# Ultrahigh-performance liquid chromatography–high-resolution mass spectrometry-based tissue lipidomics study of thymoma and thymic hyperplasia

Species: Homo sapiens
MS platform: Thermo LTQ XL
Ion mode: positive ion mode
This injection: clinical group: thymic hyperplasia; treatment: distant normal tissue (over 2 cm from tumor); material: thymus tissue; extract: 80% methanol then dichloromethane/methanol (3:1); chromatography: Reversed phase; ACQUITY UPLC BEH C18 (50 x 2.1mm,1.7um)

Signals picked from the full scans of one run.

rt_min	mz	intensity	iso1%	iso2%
10.17	629.525	8.9e3	-	-
10.18	752.467	9.0e3	-	-
10.20	772.592	1.0e4	-	-
10.20	786.553	8.7e3	-	-
10.20	752.683	8.2e3	-	-
10.21	752.626	2.2e4	-	-
10.21	775.544	1.6e4	-	-
10.21	702.603	1.1e4	-	-
10.21	429.350	1.0e4	-	-
10.21	702.607	9.6e3	-	-
10.21	702.480	9.2e3	-	-
10.21	786.537	8.4e3	-	-
10.21	704.567	8.2e3	-	-
10.23	429.343	1.0e4	-	-
10.25	732.554	3.0e4	50	-
10.25	847.688	9.6e3	65	-
10.26	575.500	1.0e4	60	-
10.26	800.576	9.8e3	-	-
10.26	752.485	9.1e3	-	-
10.28	760.607	1.0e4	-	-
10.29	198.275	2.5e4	-	-
10.29	200.150	1.5e4	-	-
10.29	754.587	9.4e3	-	-
10.29	734.589	7.9e3	-	-
10.31	617.501	1.3e4	-	-
10.31	772.658	1.1e4	-	-
10.31	384.328	9.1e3	-	-
10.31	384.364	8.0e3	-	-
10.32	759.608	8.8e3	-	-
10.35	384.337	1.9e4	-	-
10.35	103.131	1.7e4	-	-
10.35	770.636	7.9e3	-	-
10.37	356.316	1.2e4	-	-
10.38	125.107	1.4e4	-	-
10.38	787.628	8.7e3	-	-
10.40	200.142	1.3e4	-	-
10.40	905.608	8.0e3	-	-
10.40	998.834	7.9e3	85	-
10.42	228.196	2.7e4	-	-
10.42	339.345	1.8e4	-	-
